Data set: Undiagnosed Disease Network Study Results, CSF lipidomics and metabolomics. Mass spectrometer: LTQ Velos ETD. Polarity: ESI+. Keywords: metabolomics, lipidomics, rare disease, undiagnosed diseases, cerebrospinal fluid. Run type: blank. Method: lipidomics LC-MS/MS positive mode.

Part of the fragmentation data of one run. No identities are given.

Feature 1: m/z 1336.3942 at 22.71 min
1319.0612 [100], 1286.5679 [72], 1085.7305 [71], 1301.2255 [57], 975.6701 [55], 1247.6818 [49], 1228.2079 [49], 1101.3978 [41], 502.4566 [39], 1318.3240 [39], 1276.3425 [35], 1251.0593 [34], 1070.8925 [34], 990.4753 [29]

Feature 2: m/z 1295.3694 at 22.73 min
1260.2150 [100], 429.1699 [30], 1259.1324 [24], 355.1354 [22], 503.1020 [16], 430.1273 [13], 576.9681 [7], 295.0968 [6], 341.0272 [6], 445.2288 [6], 415.0475 [5], 1021.8064 [5], 284.9520 [5], 372.9531 [5]

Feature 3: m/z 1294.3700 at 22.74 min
1259.3293 [100], 429.0827 [62], 355.0532 [43], 503.1201 [42], 1257.9784 [39], 281.0148 [31], 1258.6571 [26], 1277.5032 [21], 445.2304 [10], 889.0626 [10], 1037.4185 [9], 1243.0148 [8], 1209.5049 [8], 577.1360 [7]

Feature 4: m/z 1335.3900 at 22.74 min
1165.7643 [100], 1317.8596 [72], 1247.1456 [68], 1261.1292 [47], 586.5601 [44], 1220.1545 [42], 1314.7570 [40], 1173.1409 [39], 1166.8651 [38], 1274.7892 [38], 1291.8716 [38], 1245.0333 [33], 1207.8535 [32], 1092.2195 [31]

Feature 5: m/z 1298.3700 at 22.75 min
1263.3075 [100], 1262.2058 [40], 357.1639 [24], 1247.0823 [21], 430.1016 [19], 355.0549 [18], 1181.2605 [16], 370.9936 [12], 356.1982 [11], 654.4648 [11], 503.1549 [8], 1248.1412 [8], 429.1288 [7], 983.2101 [6]

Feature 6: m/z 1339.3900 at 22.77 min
1339.3923 [100], 1312.7976 [15], 921.9490 [14], 1086.0475 [13], 1276.2460 [12], 1154.8933 [12], 987.3661 [12], 975.0972 [12], 1282.0454 [10], 1322.0566 [10], 1279.4678 [10], 522.8882 [7], 785.6979 [7], 1104.0647 [6]

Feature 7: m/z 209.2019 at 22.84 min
191.1416 [100], 149.0052 [60], 152.1142 [58], 139.1174 [47], 192.2330 [43], 167.0577 [37], 153.1421 [21], 135.1134 [7], 173.2178 [6], 138.1519 [6], 206.2175 [6], 165.1481 [5], 125.1402 [5], 177.1580 [5]

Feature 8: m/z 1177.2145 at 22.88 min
1161.1156 [100], 1040.8646 [47], 1001.3431 [33], 1129.2280 [30], 1142.9867 [25], 1093.4027 [24], 1144.2362 [23], 783.8235 [22], 1159.1127 [22], 1070.7397 [19], 553.8034 [19], 1053.2946 [18], 1159.8075 [17], 1077.6282 [17]

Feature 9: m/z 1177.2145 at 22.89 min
1039.2313 [100], 1144.2902 [71], 1158.8685 [70], 1160.3438 [57], 1092.4944 [48], 1127.9111 [41], 1119.9335 [41], 1117.0487 [40], 1070.3889 [31], 747.9341 [29], 969.2444 [28], 527.0969 [27], 1040.3053 [25], 1135.4016 [25]

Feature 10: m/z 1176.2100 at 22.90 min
1158.2604 [100], 1091.3513 [79], 1127.1554 [52], 1087.9181 [50], 1159.2316 [48], 1118.2614 [43], 1026.5659 [40], 1141.3901 [39], 1140.3252 [36], 1096.6852 [33], 1094.4578 [29], 595.0820 [28], 1147.3048 [28], 1168.0793 [27]

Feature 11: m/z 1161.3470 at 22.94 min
1113.3839 [100], 1127.2235 [29], 1112.1038 [19], 429.2762 [18], 355.1609 [17], 431.1466 [15], 373.2835 [9], 651.8349 [9], 505.2104 [8], 342.2638 [8], 928.2972 [7], 504.0485 [6], 281.1611 [6], 268.9581 [6]

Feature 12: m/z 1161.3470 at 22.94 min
1112.3810 [100], 1111.4790 [51], 429.2440 [48], 355.0770 [27], 1126.4961 [26], 504.1262 [24], 430.1675 [22], 577.1763 [14], 281.1706 [13], 938.9960 [10], 1109.7402 [10], 356.1490 [9], 343.9975 [8], 652.3596 [7]

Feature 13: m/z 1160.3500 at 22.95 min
1111.3721 [100], 1110.7122 [54], 429.1604 [47], 1098.2108 [22], 503.0089 [20], 1124.9614 [13], 651.2184 [12], 1096.9872 [12], 1142.6573 [11], 873.0527 [11], 1116.1008 [9], 1072.8959 [9], 1121.9009 [9], 1125.5909 [9]

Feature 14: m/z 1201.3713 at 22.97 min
1184.2051 [100], 1113.3811 [95], 1117.1144 [94], 1099.9725 [69], 1060.5625 [56], 355.3011 [53], 1052.7903 [52], 1166.7446 [32], 1038.9120 [31], 560.4228 [18]

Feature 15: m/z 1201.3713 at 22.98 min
1116.3232 [100], 1113.3531 [82], 1183.8947 [77], 1155.7681 [72], 1182.7775 [64], 1114.4470 [55], 1163.8049 [35], 931.0986 [33], 1139.6489 [30], 1051.5028 [29], 539.0560 [29], 667.4330 [24], 971.5814 [24], 585.3961 [21]

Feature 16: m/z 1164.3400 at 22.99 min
1115.4504 [100], 1114.6490 [47], 959.7941 [45], 1079.5178 [36], 813.9304 [29], 923.9109 [25], 431.1344 [24], 1129.3240 [22], 838.4562 [22], 731.7651 [22], 1134.0425 [22], 1112.6158 [21], 1099.4436 [21], 357.2159 [20]

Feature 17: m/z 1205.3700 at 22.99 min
1175.2286 [100], 1163.4379 [79], 1085.1860 [78], 1148.9384 [78], 1069.3203 [75], 1179.0853 [69], 1164.9287 [67], 1188.2614 [51], 430.2303 [50], 1147.0685 [47], 631.8871 [46], 1017.1522 [45], 1093.7660 [44], 1073.0002 [39]

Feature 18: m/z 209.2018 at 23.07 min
182.2217 [100], 191.1422 [95], 149.0273 [67], 167.1382 [41], 124.1176 [27], 153.1814 [14], 135.1655 [7], 138.1596 [5]

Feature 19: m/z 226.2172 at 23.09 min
100.1215 [100], 166.1753 [85], 167.1541 [84], 208.2139 [28], 123.1063 [27], 150.1758 [23], 184.1486 [14], 169.2002 [12], 209.1903 [12], 127.0706 [11], 72.0768 [10], 155.1965 [5], 180.1612 [4]

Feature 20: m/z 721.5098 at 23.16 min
703.4232 [100], 661.2063 [69], 636.2538 [44], 685.4639 [29], 663.2715 [27], 591.3349 [17], 704.7172 [17], 633.5682 [17], 662.1394 [15], 647.3699 [14], 563.5088 [12], 659.4816 [12], 704.1000 [10], 571.3174 [9]

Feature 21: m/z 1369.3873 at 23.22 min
1335.4081 [100], 429.0387 [42], 355.0670 [31], 1334.5775 [25], 503.1290 [17], 1333.9091 [15], 430.1886 [14], 341.0868 [11], 372.0999 [11], 431.3511 [9], 1352.0287 [9], 1318.7371 [8], 505.0949 [8], 445.1942 [7]

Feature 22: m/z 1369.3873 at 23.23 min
1333.9612 [100], 429.1164 [79], 1334.5979 [65], 430.2018 [57], 355.1609 [53], 503.2482 [44], 1332.5310 [41], 445.2098 [27], 341.0763 [25], 356.1424 [22], 1333.3596 [21], 371.1125 [19], 1317.4382 [13], 1264.9862 [11]

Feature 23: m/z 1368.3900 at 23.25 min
1333.3586 [100], 429.0652 [50], 355.1303 [39], 1332.5028 [28], 503.0849 [24], 1331.6639 [18], 445.2042 [13], 1330.5662 [12], 1317.1089 [12], 371.1381 [9], 1108.9733 [9], 1324.3379 [9], 1278.6395 [6], 1095.4421 [6]

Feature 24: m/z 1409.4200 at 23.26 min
1308.6631 [100], 1152.4054 [56], 1390.6754 [55], 1259.6934 [53], 1350.4906 [51], 1317.0768 [50], 1330.6688 [45], 1294.3135 [43], 1364.3114 [40], 1320.1417 [38], 1373.3517 [37], 1370.7153 [29], 1372.1116 [28], 1055.4723 [27]

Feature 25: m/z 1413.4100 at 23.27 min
1373.3605 [100], 1328.5027 [80], 1221.3854 [65], 884.9108 [62], 1269.9231 [49], 1411.8907 [46], 1395.8036 [42], 1226.6776 [41], 1086.9540 [34], 375.0953 [30], 1371.1781 [30], 1113.6489 [28], 1112.4799 [26], 1307.5586 [26]

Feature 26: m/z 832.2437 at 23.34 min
355.0719 [100], 221.0856 [49], 281.0528 [47], 299.0634 [32], 149.0457 [30], 341.0197 [25], 415.0391 [23], 285.0113 [20], 359.0305 [19], 225.0442 [17], 239.0964 [14], 356.0724 [13], 400.9867 [11], 267.0005 [9]

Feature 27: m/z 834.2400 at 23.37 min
355.0721 [100], 357.0698 [72], 221.0857 [69], 281.0529 [58], 149.0458 [55], 356.0726 [55], 299.0635 [40], 285.0114 [27], 283.0502 [26], 341.0195 [26], 225.0443 [25], 282.0532 [23], 417.0370 [22], 239.0964 [22]

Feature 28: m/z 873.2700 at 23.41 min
309.3259 [100], 855.7803 [72], 553.3550 [66], 869.3098 [55], 772.5491 [43], 517.2692 [33], 585.3749 [29], 310.3297 [29], 687.2270 [27], 698.2555 [27], 799.8212 [24], 854.7532 [22], 788.8358 [20], 830.8072 [20]

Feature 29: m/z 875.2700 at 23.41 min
790.8089 [100], 789.0619 [100], 840.6165 [69], 603.5772 [67], 784.6200 [61], 585.2775 [51], 429.1836 [51], 715.4841 [48], 717.8000 [47], 844.3533 [45], 529.2034 [39], 643.5369 [37], 277.2524 [36], 703.7997 [33]

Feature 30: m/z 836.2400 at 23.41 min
357.0689 [100], 355.0712 [59], 356.0719 [53], 149.0454 [53], 221.0852 [47], 281.0524 [39], 283.0493 [37], 358.0695 [36], 299.0628 [27], 223.0819 [27], 301.0605 [27], 282.0524 [24], 359.0645 [23], 417.0363 [21]

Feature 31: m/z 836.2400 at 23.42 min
357.0746 [100], 355.0848 [50], 356.1283 [47], 358.0630 [38], 359.0562 [30], 283.0564 [18], 505.1253 [17], 281.0487 [14], 431.0997 [13], 819.3777 [12], 507.0917 [12], 282.1138 [11], 506.1677 [10], 433.2052 [7]

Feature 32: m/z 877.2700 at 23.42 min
860.0362 [100], 858.9844 [68], 792.6403 [67], 817.2704 [62], 834.6068 [55], 851.0712 [52], 780.5261 [48], 671.7177 [47], 814.6992 [47], 237.1751 [43], 654.5914 [42], 841.6790 [40], 503.4073 [38], 277.1959 [36]

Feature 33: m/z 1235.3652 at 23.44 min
1187.1844 [100], 355.1718 [38], 430.1910 [27], 1201.4442 [26], 503.2820 [19], 429.1706 [17], 445.2712 [10], 505.1998 [9], 1171.3142 [8], 1177.6992 [7], 1200.2673 [7], 947.5581 [7], 1030.2192 [7], 359.0417 [7]

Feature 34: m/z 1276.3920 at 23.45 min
1189.2640 [100], 1224.0605 [95], 1069.8661 [90], 1259.1569 [86], 788.9974 [52], 429.0085 [49], 869.9754 [47], 1188.2479 [47], 1259.8562 [45], 1242.8854 [38], 1115.1655 [37], 1235.9077 [36], 1191.7028 [35], 1051.4565 [35]

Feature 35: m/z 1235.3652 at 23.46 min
1186.3159 [100], 429.1279 [28], 1185.1589 [20], 1200.5894 [16], 355.1307 [16], 503.2339 [14], 430.0880 [14], 356.0916 [12], 341.0517 [10], 504.2482 [8], 371.2308 [5], 281.1034 [5], 725.4365 [5], 299.1290 [4]

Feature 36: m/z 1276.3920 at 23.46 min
1188.1808 [100], 1190.8871 [99], 1026.2217 [76], 1241.3975 [64], 892.2513 [59], 1126.4253 [52], 1258.2518 [52], 979.0222 [50], 1107.0143 [47], 1259.8022 [38], 281.1938 [37], 963.0994 [35], 931.5711 [33], 715.7299 [26]

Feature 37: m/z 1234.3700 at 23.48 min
1185.1929 [100], 355.1137 [33], 429.0820 [29], 1184.0026 [24], 1199.2058 [21], 502.9990 [14], 280.9537 [12], 725.0723 [7], 947.3573 [6], 341.1144 [6], 894.4525 [6], 885.9525 [5], 729.4666 [5], 706.7842 [5]

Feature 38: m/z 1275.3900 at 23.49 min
1257.8615 [100], 1190.3123 [49], 1215.1531 [47], 1237.4437 [40], 1256.8984 [36], 1211.9862 [33], 1103.3114 [27], 1231.3059 [26], 1187.1533 [25], 1130.3884 [23], 1022.9658 [22], 1200.8032 [20], 1124.9161 [20], 1144.2218 [18]

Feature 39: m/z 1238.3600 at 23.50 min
1189.3289 [100], 1188.6139 [73], 1203.2277 [24], 429.0059 [23], 505.0954 [20], 355.1501 [19], 430.2333 [16], 431.1838 [16], 506.9819 [16], 577.0988 [15], 282.0598 [14], 506.2847 [14], 1153.3827 [13], 998.0121 [12]

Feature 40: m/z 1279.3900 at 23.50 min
1029.4598 [100], 1260.8943 [91], 1150.3350 [75], 1221.7336 [56], 948.1621 [51], 1123.0565 [50], 1236.2734 [36], 1061.5507 [35], 418.7954 [34], 1226.9623 [34], 1173.6447 [33], 1095.8103 [33], 1191.1537 [27], 1202.0880 [22]

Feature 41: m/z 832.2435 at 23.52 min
355.0714 [100], 281.0524 [46], 221.0853 [46], 299.0629 [33], 149.0455 [30], 415.0388 [26], 341.0193 [25], 285.0109 [18], 359.0304 [18], 239.0961 [16], 225.0439 [16], 400.9859 [12], 267.0003 [10], 147.0663 [8]

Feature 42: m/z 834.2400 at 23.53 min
355.0709 [100], 221.0853 [62], 357.0691 [60], 281.0523 [55], 149.0454 [51], 356.0726 [47], 299.0632 [40], 283.0490 [24], 285.0110 [22], 225.0449 [20], 239.0958 [19], 282.0528 [17], 341.0190 [16], 415.0376 [16]

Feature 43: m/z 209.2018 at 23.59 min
182.1942 [100], 191.1516 [99], 149.0176 [84], 152.1902 [67], 139.1154 [60], 167.0604 [50], 153.1759 [20], 206.2315 [11], 166.1917 [10], 163.1598 [10], 138.1800 [10], 121.1339 [9], 151.1154 [8], 135.1739 [8]

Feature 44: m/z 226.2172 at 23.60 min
100.1332 [100], 167.1717 [80], 166.1186 [78], 141.1426 [58], 208.2281 [30], 123.1627 [19], 168.1967 [18], 209.1733 [17], 150.1872 [17], 184.1874 [12], 169.1046 [9], 72.0516 [8], 185.0015 [6], 125.9621 [5]

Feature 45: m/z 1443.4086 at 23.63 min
1409.4468 [100], 1408.0651 [54], 429.1660 [53], 355.0927 [43], 1408.8252 [23], 503.2051 [21], 1406.9203 [18], 340.9986 [17], 505.2659 [16], 356.1179 [16], 1426.1656 [13], 430.1392 [13], 504.2001 [12], 357.1252 [12]

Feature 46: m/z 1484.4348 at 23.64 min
1352.3695 [100], 1164.7023 [99], 1314.6876 [96], 1229.0275 [92], 1138.2804 [84], 1425.8894 [65], 1398.9845 [61], 1467.2050 [46], 1446.5264 [38], 1371.5552 [34], 1262.3685 [28], 1325.4535 [18], 1046.0474 [17]

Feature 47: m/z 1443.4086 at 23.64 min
1408.2535 [100], 429.0669 [44], 355.0865 [43], 503.1635 [31], 1406.9209 [23], 1407.5432 [23], 340.8973 [19], 504.1677 [15], 430.1646 [13], 356.0415 [10], 519.0280 [8], 1406.1232 [6], 445.2889 [6], 446.3982 [6]

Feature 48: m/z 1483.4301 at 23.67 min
1423.6326 [100], 1357.8616 [60], 1109.2418 [57], 1446.8895 [54], 1439.6740 [52], 1394.6987 [50], 983.5646 [49], 1393.1613 [49], 1347.1182 [48], 1088.8102 [41], 1250.5822 [40], 1018.3892 [39], 997.4213 [38], 1364.0508 [30]

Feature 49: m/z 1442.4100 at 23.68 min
1407.1487 [100], 429.0722 [57], 355.1436 [50], 503.1613 [49], 1406.1100 [36], 1169.4727 [11], 341.0487 [9], 1366.8971 [8], 577.1098 [8], 1391.0690 [8], 1279.8557 [7], 1425.1788 [6], 429.8777 [6], 1383.1160 [6]

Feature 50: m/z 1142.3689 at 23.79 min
1125.1726 [100], 1017.7044 [79], 1126.0701 [73], 1083.6464 [72], 1029.9468 [43], 925.0886 [38], 755.8508 [31], 760.7708 [31], 1135.1237 [30], 743.0339 [29], 1055.2817 [24], 993.0118 [23], 911.6057 [20], 955.8557 [20]

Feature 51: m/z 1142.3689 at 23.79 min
1125.0023 [100], 1124.0804 [63], 915.6250 [33], 1041.6158 [24], 1057.3862 [22], 916.3012 [21], 1092.7965 [21], 953.8035 [21], 1103.7277 [19], 1125.8734 [18], 1102.7484 [16], 858.3917 [14], 486.0610 [12], 1098.7557 [11]

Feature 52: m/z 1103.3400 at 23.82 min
1054.3680 [100], 1053.4385 [21]

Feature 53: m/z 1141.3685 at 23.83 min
1056.2751 [100], 1124.0270 [65], 920.2986 [47], 1081.1599 [45], 1124.9617 [42], 1104.7686 [42], 943.0113 [39], 924.9021 [29], 419.2310 [27], 1022.8598 [26], 822.7062 [25], 1097.1375 [25], 1123.0421 [23], 715.3413 [23]

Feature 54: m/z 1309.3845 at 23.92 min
1260.8369 [100], 1261.4987 [70], 429.1476 [47], 355.1325 [40], 430.1644 [34], 503.2574 [19], 431.0780 [19], 1275.3457 [17], 1222.2064 [15], 446.2926 [15], 1245.3959 [14], 1280.0565 [14], 1264.0785 [13], 505.1320 [13]

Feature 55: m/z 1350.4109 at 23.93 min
1291.2363 [100], 1304.0416 [40], 1333.4471 [31], 1298.9541 [25], 1263.1877 [22], 1261.1267 [21], 1277.8923 [21], 1266.5486 [19], 1250.4562 [19], 1214.8973 [15], 1105.2737 [13], 1187.7135 [13], 760.8795 [11], 475.4356 [10]

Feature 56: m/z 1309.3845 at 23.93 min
1260.4431 [100], 1259.7054 [55], 429.0731 [47], 355.1291 [31], 503.2184 [23], 1273.6963 [19], 1258.2664 [17], 356.0557 [14], 430.1186 [13], 504.1224 [10], 726.4017 [10], 1220.6780 [9], 578.3018 [8], 1243.3848 [8]

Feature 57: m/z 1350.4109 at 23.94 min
1303.7192 [100], 1290.0699 [64], 1195.6812 [56], 1165.2209 [49], 817.8297 [23], 1153.5582 [22], 1222.2902 [22], 1263.8510 [22], 972.4308 [19], 966.3121 [15], 1243.6229 [15], 903.5081 [11], 1315.3073 [9]

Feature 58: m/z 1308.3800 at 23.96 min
1259.3007 [100], 355.1261 [39], 429.0096 [39], 503.1982 [38], 1258.0460 [15], 1272.3438 [12], 1257.1171 [12], 1291.0358 [10], 577.1727 [9], 768.9588 [8], 1021.2373 [7], 1248.0216 [7], 1265.5330 [7], 341.0100 [7]

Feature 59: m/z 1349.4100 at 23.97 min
1331.5106 [100], 1332.1853 [82], 1305.9275 [80], 956.2697 [69], 1059.0724 [63], 985.8705 [56], 1289.5134 [56], 1277.1903 [49], 1248.2837 [45], 1096.0005 [44], 1028.5121 [43], 1333.4270 [41], 1240.6621 [40], 1291.2567 [36]

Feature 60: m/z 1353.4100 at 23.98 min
1335.3091 [100], 1160.2001 [85], 1167.5553 [69], 1187.0311 [57], 1301.8878 [54], 1295.0824 [51], 1302.8289 [37], 1249.8093 [36], 1291.0592 [35], 1190.9247 [33], 1264.8315 [32], 1191.8895 [31], 979.3611 [31], 1169.0444 [31]

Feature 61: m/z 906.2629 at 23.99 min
355.0712 [100], 341.0190 [73], 221.0851 [66], 359.0299 [56], 281.0522 [47], 299.0627 [37], 149.0454 [37], 225.0438 [34], 429.0902 [30], 285.0108 [23], 239.0959 [20], 415.0385 [18], 400.9860 [17], 267.0000 [12]

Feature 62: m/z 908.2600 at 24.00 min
355.0712 [100], 221.0852 [93], 341.0189 [81], 149.0454 [72], 359.0301 [63], 281.0522 [60], 357.0689 [56], 225.0439 [50], 356.0721 [47], 299.0627 [43], 342.0195 [40], 343.0178 [39], 285.0107 [36], 239.0963 [31]

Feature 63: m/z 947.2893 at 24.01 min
911.9359 [100], 928.8742 [72], 929.7622 [69], 930.5294 [36], 802.4508 [36], 862.2977 [35], 829.4327 [34], 725.9495 [32], 901.6987 [29], 875.5416 [25], 495.5831 [24], 910.7859 [20], 444.5202 [20], 888.5225 [20]

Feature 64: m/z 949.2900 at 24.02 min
931.7839 [100], 861.7441 [93], 661.3701 [42], 734.1884 [36], 905.3531 [34], 911.2139 [30], 932.9077 [27], 891.6431 [23], 821.6916 [22], 415.3424 [21], 490.1682 [21], 875.5807 [17], 689.4326 [17], 930.4201 [16]

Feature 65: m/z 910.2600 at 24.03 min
221.0851 [100], 357.0688 [99], 149.0453 [80], 355.0711 [70], 343.0168 [67], 341.0185 [60], 356.0719 [57], 361.0274 [55], 342.0194 [49], 223.0820 [47], 225.0445 [43], 281.0523 [42], 283.0496 [39], 359.0334 [38]

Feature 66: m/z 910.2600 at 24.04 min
431.1292 [100], 430.1492 [49], 432.1147 [46], 357.1072 [45], 429.1249 [43], 433.1625 [39], 355.0919 [32], 356.1167 [28], 343.1120 [19], 358.0751 [17], 359.0704 [16], 893.2590 [15], 342.0476 [11], 283.0987 [9]

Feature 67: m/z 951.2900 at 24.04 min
932.9495 [100], 933.8359 [83], 911.0739 [68], 400.2909 [59], 890.7569 [53], 914.1493 [40], 866.6319 [33], 729.0453 [31], 847.4064 [31], 850.0637 [27], 623.9515 [27], 860.3053 [27], 863.0634 [26], 818.8129 [26]

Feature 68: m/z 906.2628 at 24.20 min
355.0710 [100], 341.0190 [75], 221.0852 [65], 359.0300 [55], 281.0524 [53], 149.0455 [41], 299.0628 [36], 429.0904 [33], 225.0436 [31], 285.0109 [24], 239.0965 [19], 415.0379 [19], 400.9850 [16], 266.9996 [15]

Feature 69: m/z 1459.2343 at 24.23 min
1337.2168 [100], 1411.0529 [74], 1323.1519 [59], 1353.0446 [49], 1336.5750 [35], 1425.3568 [26], 1234.9833 [21], 1249.2318 [20], 1427.3893 [16], 1443.1254 [16], 1322.1931 [13], 1426.7101 [12], 1424.5902 [11], 1263.4510 [7]

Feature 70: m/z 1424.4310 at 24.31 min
1407.2927 [100], 1408.3247 [92], 1292.9739 [44], 1280.9838 [36], 1325.6232 [34], 1308.1213 [33], 1337.1992 [31], 1141.5231 [29], 405.1475 [27], 1401.6294 [22], 1195.9268 [21], 1362.3883 [20], 1274.8831 [16], 1023.0128 [15]

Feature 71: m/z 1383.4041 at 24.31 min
1335.4825 [100], 1334.7180 [51], 429.1855 [43], 1349.4406 [43], 355.2278 [39], 1333.7911 [28], 504.2043 [23], 430.2182 [22], 505.1779 [15], 431.1973 [14], 503.3215 [13], 1319.2660 [11], 653.2706 [7], 356.2679 [7]

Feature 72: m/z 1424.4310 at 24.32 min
1336.2284 [100], 1392.7068 [93], 1364.9249 [84], 1002.0510 [62], 1159.8052 [62], 1357.7241 [60], 1258.7947 [40], 1314.2357 [38], 1011.3136 [38], 755.1537 [37], 1339.8905 [34], 1407.2324 [29], 1333.1379 [29], 1248.1051 [28]

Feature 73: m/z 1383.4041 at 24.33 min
1334.2301 [100], 429.1357 [38], 355.1358 [37], 1332.8489 [23], 504.1713 [17], 503.2543 [15], 1348.3342 [14], 1317.9658 [10], 430.0507 [10], 341.0902 [9], 1295.0663 [9], 576.9866 [9], 1112.5446 [7], 356.1064 [7]

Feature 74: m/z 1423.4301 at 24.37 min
1385.3947 [100], 1405.4945 [93], 1415.1436 [73], 1340.5697 [72], 1373.9091 [59], 1365.7506 [59], 1386.9469 [54], 1406.4991 [52], 1397.5135 [51], 881.4751 [46], 875.5443 [44], 847.7922 [42], 928.3723 [42], 1321.8835 [40]

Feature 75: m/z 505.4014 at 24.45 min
496.8885 [100], 487.3797 [73], 445.2349 [42], 283.1180 [39], 417.0995 [33], 488.3427 [31], 421.0824 [19], 281.0943 [18], 447.3301 [18], 497.5086 [15], 299.2269 [13], 420.0593 [13], 282.1160 [12], 375.2689 [11]

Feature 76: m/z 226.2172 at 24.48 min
226.2142 [100], 166.1176 [24], 100.1184 [22], 86.1110 [21], 167.1582 [20], 141.1299 [13], 168.1662 [6], 208.0558 [5], 209.2587 [4], 150.1457 [4], 169.1901 [3], 127.0622 [2], 155.1078 [1], 136.1407 [1]

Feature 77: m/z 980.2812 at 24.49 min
281.0527 [100], 221.0855 [91], 341.0196 [91], 355.0718 [90], 149.0457 [71], 299.0633 [69], 359.0306 [69], 225.0442 [52], 415.0391 [46], 285.0112 [28], 239.0963 [27], 429.0910 [25], 147.0665 [20], 400.9866 [19]

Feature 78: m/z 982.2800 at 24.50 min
221.0853 [100], 149.0455 [95], 281.0523 [94], 341.0190 [79], 299.0629 [73], 355.0715 [72], 359.0299 [59], 225.0438 [55], 356.0716 [34], 415.0390 [34], 342.0197 [34], 239.0959 [32], 282.0528 [31], 357.0697 [27]

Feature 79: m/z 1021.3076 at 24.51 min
961.8943 [100], 1002.8820 [78], 1003.9332 [69], 985.3977 [65], 977.5609 [62], 627.4240 [59], 715.3610 [58], 960.7853 [56], 901.1025 [53], 936.7538 [41], 984.7949 [40], 472.4592 [39], 556.2714 [37], 905.1016 [36]

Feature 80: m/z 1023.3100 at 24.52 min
1005.7707 [100], 994.9531 [92], 1004.9100 [83], 922.1881 [81], 859.0395 [59], 959.4796 [44], 765.2339 [41], 963.4537 [41], 1007.0497 [38], 996.2172 [37], 649.3596 [37], 542.3091 [37], 923.8624 [36], 543.4648 [31]

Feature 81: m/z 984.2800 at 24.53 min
149.0456 [100], 221.0854 [98], 281.0522 [77], 357.0694 [72], 343.0170 [67], 299.0625 [67], 225.0439 [64], 355.0711 [57], 283.0493 [55], 341.0190 [53], 282.0525 [46], 361.0279 [46], 356.0711 [46], 342.0199 [42]

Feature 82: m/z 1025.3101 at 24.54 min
895.3130 [100], 966.3060 [67], 967.8058 [65], 962.9240 [64], 981.2987 [61], 980.4554 [59], 940.8679 [54], 437.1857 [51], 912.9913 [49], 672.6760 [47], 840.6570 [45], 630.9306 [37], 989.8143 [34], 674.3710 [33]

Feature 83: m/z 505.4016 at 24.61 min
496.8927 [100], 283.0674 [91], 281.0660 [72], 487.3198 [66], 447.1837 [59], 417.0553 [58], 488.2651 [36], 497.5210 [25], 282.1097 [24], 421.0207 [20], 301.0764 [17], 444.8484 [16], 416.0699 [16], 253.0380 [16]

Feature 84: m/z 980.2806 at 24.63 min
281.0523 [100], 341.0190 [90], 221.0852 [86], 355.0714 [84], 299.0629 [72], 149.0455 [70], 359.0301 [69], 225.0438 [49], 415.0385 [47], 239.0960 [29], 285.0110 [27], 429.0906 [25], 147.0663 [19], 207.0334 [16]

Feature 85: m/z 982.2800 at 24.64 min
221.0850 [100], 149.0454 [99], 281.0521 [96], 341.0187 [72], 299.0624 [70], 355.0705 [70], 359.0299 [57], 225.0438 [55], 342.0194 [34], 282.0522 [33], 239.0957 [32], 415.0378 [31], 356.0714 [31], 285.0099 [29]

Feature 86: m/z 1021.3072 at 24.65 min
1005.0076 [100], 1003.6553 [55], 985.9579 [41], 873.0975 [30], 961.3138 [27], 894.3644 [24], 673.6132 [22], 813.8961 [20], 806.7479 [20], 663.7874 [20], 964.5232 [18], 465.5244 [18], 879.9139 [17], 467.2126 [17]

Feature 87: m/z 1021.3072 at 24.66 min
962.0250 [100], 1003.5210 [96], 962.9542 [93], 985.8257 [72], 923.3223 [66], 948.6524 [65], 983.4647 [57], 893.5869 [55], 963.7560 [54], 743.7061 [52], 936.5383 [50], 663.6899 [49], 1002.6802 [46], 990.0855 [44]

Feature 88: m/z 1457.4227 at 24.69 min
1409.2723 [100], 1423.4958 [29], 429.1915 [22], 503.0892 [20], 1335.2777 [17], 355.2012 [17], 1393.1348 [17], 1407.8715 [15], 430.3268 [13], 357.0547 [12], 1407.0618 [10], 431.0369 [10], 505.0649 [9], 1440.6835 [9]

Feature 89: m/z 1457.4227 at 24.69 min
1408.3804 [100], 429.1349 [34], 1407.3459 [32], 355.1512 [32], 430.1345 [17], 503.1487 [13], 504.2746 [12], 1422.5829 [11], 1406.1033 [11], 577.1706 [9], 1375.9534 [9], 1390.9419 [8], 1391.6577 [7], 1388.9963 [7]

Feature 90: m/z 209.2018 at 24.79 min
209.2051 [100], 182.2259 [23], 191.1515 [23], 149.0153 [11], 152.1573 [11], 139.1846 [10], 124.1102 [7], 100.0999 [5], 151.0681 [1]

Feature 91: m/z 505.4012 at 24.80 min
505.4074 [100], 496.9068 [34], 487.2841 [27], 447.0707 [14], 488.2948 [13], 445.2407 [10], 497.5866 [10], 281.1529 [6], 283.0445 [6], 469.2763 [5], 496.2589 [5], 470.3280 [4], 417.1922 [4], 446.1536 [4]
